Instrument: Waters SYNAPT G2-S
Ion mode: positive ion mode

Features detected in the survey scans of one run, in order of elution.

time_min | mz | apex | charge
0.14 | 191.936 | 7.6e2 | -
0.17 | 171.144 | 5.5e2 | -
0.57 | 111.961 | 5.2e2 | -
0.63 | 114.961 | 6.0e2 | -
0.69 | 116.969 | 5.1e2 | -
1.05 | 246.860 | 1.0e3 | -
1.05 | 230.887 | 9.0e2 | -
1.05 | 214.913 | 5.9e2 | -
1.05 | 110.002 | 5.7e2 | -
1.25 | 162.107 | 4.8e3 | -
1.30 | 192.155 | 5.5e2 | -
1.32 | 131.924 | 3.0e3 | -
1.32 | 133.921 | 1.3e3 | -
1.38 | 195.907 | 5.3e2 | -
1.51 | 268.911 | 5.1e2 | -
2.18 | 191.139 | 1.4e3 | -
2.18 | 200.141 | 5.1e2 | -
2.41 | 170.972 | 6.3e2 | -
2.57 | 170.972 | 5.4e2 | -
3.28 | 170.973 | 6.0e2 | -
3.50 | 171.143 | 5.1e2 | -
3.74 | 192.155 | 5.2e2 | -
3.75 | 170.972 | 5.3e2 | -
3.89 | 301.077 | 5.7e2 | -
4.27 | 171.144 | 5.3e2 | -
4.30 | 194.115 | 5.6e2 | -
4.37 | 173.073 | 8.6e2 | -
4.71 | 284.295 | 6.5e2 | -
4.71 | 183.108 | 5.3e2 | -
4.75 | 194.113 | 7.3e2 | -
4.80 | 137.981 | 9.6e2 | -
4.94 | 192.155 | 5.9e2 | -
4.99 | 217.101 | 3.5e3 | -
5.08 | 171.144 | 5.1e2 | -
5.12 | 141.952 | 1.2e3 | -
5.12 | 200.141 | 5.1e2 | -
5.16 | 219.051 | 1.0e3 | -
5.19 | 292.176 | 6.6e2 | -
5.27 | 157.078 | 1.4e3 | -
5.28 | 130.960 | 5.1e2 | -
